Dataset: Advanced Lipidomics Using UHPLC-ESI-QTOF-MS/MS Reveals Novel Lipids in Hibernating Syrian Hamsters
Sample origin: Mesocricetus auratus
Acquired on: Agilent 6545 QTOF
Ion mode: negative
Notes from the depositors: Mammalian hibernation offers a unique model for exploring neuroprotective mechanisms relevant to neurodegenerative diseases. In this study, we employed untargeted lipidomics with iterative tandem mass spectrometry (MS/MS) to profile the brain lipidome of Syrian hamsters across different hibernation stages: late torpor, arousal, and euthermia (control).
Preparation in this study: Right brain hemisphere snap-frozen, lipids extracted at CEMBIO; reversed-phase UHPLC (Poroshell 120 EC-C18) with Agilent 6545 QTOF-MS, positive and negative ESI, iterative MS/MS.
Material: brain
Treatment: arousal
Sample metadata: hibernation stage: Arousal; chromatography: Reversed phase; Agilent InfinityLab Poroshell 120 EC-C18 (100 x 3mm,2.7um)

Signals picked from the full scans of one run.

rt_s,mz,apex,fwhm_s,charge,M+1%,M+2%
462,832.510,2.5e3,18,1,43,-
462,724.572,1.0e3,7,-,-,-
462,810.585,1.2e3,8,-,-,-
462,626.535,1.2e3,7,1,43,-
462,963.456,8.8e2,11,1,61,-
463,784.593,3.0e3,8,-,-,-
463,760.545,1.4e3,5,-,-,-
463,661.481,8.9e2,8,-,-,-
463,881.452,1.4e3,9,1,56,-
463,689.494,1.1e3,7,-,-,-
464,1086.583,2.6e3,8,-,-,-
464,101.060,1.0e3,46,-,-,-
464,509.456,8.1e2,42,-,-,-
464,866.572,2.3e3,8,1,43,-
464,777.467,1.1e3,8,1,50,-
464,944.559,1.1e3,8,1,52,-
465,408.283,1.7e3,56,-,-,-
465,1087.587,1.6e3,9,1,54,-
465,1168.586,1.2e3,8,-,-,-
466,620.524,4.7e3,9,1,41,15
466,958.589,1.0e3,8,1,68,-
467,746.512,3.2e3,8,1,68,-
467,828.514,9.6e2,7,-,-,-
467,897.523,8.8e2,9,-,-,-
468,873.503,1.0e3,5,1,61,-
468,910.516,1.0e3,7,-,-,-
468,846.485,7.9e2,7,-,-,-
468,614.536,1.1e3,7,1,43,-
469,952.528,5.0e3,8,1,61,-
469,914.512,1.0e3,20,-,-,-
469,411.277,1.0e3,59,-,-,-
469,978.522,8.7e2,9,1,58,-
469,763.595,8.6e2,7,1,55,-
469,285.181,2.5e3,243,-,-,-
469,664.281,1.1e3,12,-,-,-
469,892.509,8.7e2,8,1,72,-
470,1034.531,2.4e3,8,1,52,-
470,896.520,1.5e3,9,-,-,-
470,1116.534,1.1e3,9,1,78,-
470,382.376,2.6e3,33,-,-,-
471,873.510,9.4e2,7,-,-,-
472,110.007,1.5e3,50,-,-,-
474,223.024,1.3e3,7,-,-,-
474,582.509,1.2e3,8,-,-,-
475,1030.596,1.5e3,10,1,74,25
475,213.185,9.0e2,11,-,-,-
475,814.538,2.0e3,7,1,47,-
476,948.593,3.6e3,9,1,58,21
476,981.583,2.2e3,11,1,38,-
476,878.512,1.3e3,7,1,38,-
477,984.516,2.9e3,8,1,48,22
477,819.581,1.2e3,8,-,-,-
477,836.483,8.9e2,10,1,51,-
477,638.265,1.3e3,7,-,-,-
477,796.466,9.4e2,9,1,47,44
478,795.529,6.1e3,7,1,55,24
478,1062.584,1.8e3,11,1,61,-
478,1066.519,1.6e3,8,1,46,26
478,823.493,1.1e3,8,1,54,-
478,858.459,8.2e2,11,-,-,-
478,818.581,4.7e3,10,-,-,-
478,807.553,2.2e3,8,1,63,-
478,1010.509,7.8e2,8,-,-,-
479,846.505,1.7e3,8,1,59,28
479,857.454,8.7e2,11,-,-,-
482,775.599,1.1e3,9,-,-,-
482,916.581,9.9e2,7,1,69,-
482,876.586,4.0e3,7,1,61,29
482,667.514,1.7e3,29,1,51,-
484,427.016,9.1e2,7,-,-,-
486,516.301,8.6e2,23,-,-,-
486,984.604,8.0e2,7,1,50,-
486,778.559,2.3e3,8,1,48,-
488,924.592,1.4e3,11,-,-,-
489,848.529,2.6e3,10,-,-,-
489,582.278,1.1e3,9,1,40,-
489,713.511,1.0e3,8,-,-,-
489,145.049,8.6e2,6,-,-,-
489,1010.531,3.5e3,9,1,55,-
489,849.507,1.3e3,10,1,53,-
489,746.285,1.0e3,11,-,-,-
489,954.523,9.5e2,9,-,-,-
489,910.483,8.0e2,8,-,-,-
490,821.499,9.3e2,8,-,-,-
490,862.502,8.8e2,9,1,65,-
490,642.299,8.4e2,9,-,-,-
490,842.590,5.8e3,10,1,43,-
490,225.160,4.1e3,236,-,-,-
490,872.520,2.2e3,10,-,-,-
490,1092.534,1.8e3,10,-,-,-
491,757.538,2.4e3,9,-,-,-
491,822.489,1.1e3,8,-,-,-
491,724.302,9.3e2,9,-,-,-
491,102.974,8.6e2,5,-,-,-
491,925.596,8.5e2,10,1,39,-
491,821.544,5.1e3,9,1,54,22
491,168.971,5.0e3,69,-,-,-
492,664.281,1.7e3,11,-,-,-
492,1093.537,1.2e3,10,-,-,-
492,814.539,1.1e3,10,1,71,-
